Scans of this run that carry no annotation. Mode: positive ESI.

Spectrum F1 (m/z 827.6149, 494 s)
+++, over 20%: 184.073	379.294	253.189	395.292	380.302	361.283. ++, 5 to 20%: 383.338	269.198	323.236	366.322.

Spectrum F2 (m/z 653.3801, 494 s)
+++, over 20%: 555.309	615.357	653.373	551.274. ++, 5 to 20%: 571.376	529.340	552.251	573.338	611.325	556.318.

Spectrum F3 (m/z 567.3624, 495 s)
+++, over 20%: 511.300	512.303. ++, 5 to 20%: 564.368	469.253	513.311	565.361. +, up to 5%: 470.262	284.298	522.319	158.963.

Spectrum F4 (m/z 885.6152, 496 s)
+++, over 20%: 885.620	545.353	546.367. ++, 5 to 20%: 184.072	551.362	495.303	547.386	657.420	253.201	563.366.

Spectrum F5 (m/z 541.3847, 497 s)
+++, over 20%: 538.534	539.534	369.204	481.330	313.144	425.265	257.085	365.245	198.150	482.333.

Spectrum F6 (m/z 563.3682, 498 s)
+++, over 20%: 563.368. ++, 5 to 20%: 521.321. +, up to 5%: 522.326	377.245	506.298	511.301	523.329	451.246	463.284	421.238.

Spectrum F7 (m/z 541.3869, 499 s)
+++, over 20%: 538.530	198.149	539.538	481.327	313.141	369.205. ++, 5 to 20%: 365.246	426.261	425.268	257.086.

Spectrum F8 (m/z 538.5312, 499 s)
+++, over 20%: 538.532	198.150. ++, 5 to 20%: 536.518	369.204	425.270	481.335. +, up to 5%: 200.955	313.142	257.087	365.246.

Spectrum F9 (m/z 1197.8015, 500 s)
+++, over 20%: 657.412	658.414. ++, 5 to 20%: 659.409. +, up to 5%: 564.547	204.092.

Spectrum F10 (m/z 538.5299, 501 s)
+++, over 20%: 538.532	198.150. ++, 5 to 20%: 200.953	536.522	233.157. +, up to 5%: 369.196	257.076	467.323	481.329	365.242.

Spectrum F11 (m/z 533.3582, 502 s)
+++, over 20%: 533.359	491.307. ++, 5 to 20%: 200.954. +, up to 5%: 199.149	158.968	530.508.

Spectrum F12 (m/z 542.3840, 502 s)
+++, over 20%: 198.150	539.537	200.958	369.204	540.535	199.153. ++, 5 to 20%: 481.329	425.255	313.140	152.141.

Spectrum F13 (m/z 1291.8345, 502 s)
+++, over 20%: 657.413	658.422. ++, 5 to 20%: 659.417	226.956	658.260	216.923. +, up to 5%: 740.573	657.299	411.182	540.742.

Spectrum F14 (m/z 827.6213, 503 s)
+++, over 20%: 379.299	184.072	380.302	361.287	827.625. ++, 5 to 20%: 395.294	253.195	809.609	269.190	381.330.

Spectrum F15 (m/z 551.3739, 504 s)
+++, over 20%: 551.368. ++, 5 to 20%: 509.318	510.340. +, up to 5%: 367.229	419.254	549.366.

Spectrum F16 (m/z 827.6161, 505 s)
+++, over 20%: 379.296	184.075	380.298	251.180. ++, 5 to 20%: 361.280	269.188	362.289	395.293	216.925	377.291.

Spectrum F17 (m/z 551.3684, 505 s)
+++, over 20%: 551.372. ++, 5 to 20%: 509.326	158.965	509.264	313.224	510.319	353.167	493.288	184.890	283.255.

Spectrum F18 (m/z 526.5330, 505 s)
+++, over 20%: 526.530. ++, 5 to 20%: 524.520	184.892. +, up to 5%: 257.082	182.151	186.886	302.790	523.384	463.083	184.084.

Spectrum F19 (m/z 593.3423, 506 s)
+++, over 20%: 593.342	590.565. ++, 5 to 20%: 537.275	551.295	591.573	552.303	252.880. +, up to 5%: 590.513	538.296	495.198.

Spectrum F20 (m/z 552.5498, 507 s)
+++, over 20%: 552.550. ++, 5 to 20%: 550.532	509.327. +, up to 5%: 184.889	493.293	550.634	236.900	371.935	95.079	242.846.

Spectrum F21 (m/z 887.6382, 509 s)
+++, over 20%: 887.640	885.635. ++, 5 to 20%: 200.952	471.309	184.071	884.616. +, up to 5%: 472.311	253.107	488.878	135.006.

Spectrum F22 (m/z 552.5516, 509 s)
+++, over 20%: 552.547. ++, 5 to 20%: 550.632	550.529	550.497. +, up to 5%: 252.877.

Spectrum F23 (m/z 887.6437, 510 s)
+++, over 20%: 887.639. ++, 5 to 20%: 885.620	226.945. +, up to 5%: 383.323	471.310	216.926	184.080	547.386	384.863	200.947.

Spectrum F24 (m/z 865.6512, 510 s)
+++, over 20%: 395.292	381.314	363.301	413.301	399.333	382.321. ++, 5 to 20%: 414.314	255.210	253.200	396.276.

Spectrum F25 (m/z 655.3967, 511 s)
+++, over 20%: 655.396	613.351. ++, 5 to 20%: 614.353. +, up to 5%: 571.304	525.298	615.359	572.303	553.291	613.221	526.301.

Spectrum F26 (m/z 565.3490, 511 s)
+++, over 20%: 565.348	367.224	563.370	368.229. ++, 5 to 20%: 226.955	367.183	562.536	563.302	563.538	158.965.

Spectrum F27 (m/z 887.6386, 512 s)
+++, over 20%: 887.638. ++, 5 to 20%: 885.630	471.302. +, up to 5%: 184.076	158.966	547.372	628.041	226.951	200.960	472.315.

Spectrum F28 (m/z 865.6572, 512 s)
+++, over 20%: 381.315	363.304	395.294	413.301	382.318	364.307. ++, 5 to 20%: 255.213	399.326	253.197	281.225.

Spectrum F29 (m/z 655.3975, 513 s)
+++, over 20%: 655.396	613.346. ++, 5 to 20%: 614.354	395.182	525.291. +, up to 5%: 571.299	615.358	396.189	555.313	569.345.

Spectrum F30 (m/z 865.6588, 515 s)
+++, over 20%: 381.313	395.294	363.303	413.305	382.317	396.297	399.322. ++, 5 to 20%: 255.208	364.304	414.308.

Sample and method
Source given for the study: animalia
Acquired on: maXis
Preparation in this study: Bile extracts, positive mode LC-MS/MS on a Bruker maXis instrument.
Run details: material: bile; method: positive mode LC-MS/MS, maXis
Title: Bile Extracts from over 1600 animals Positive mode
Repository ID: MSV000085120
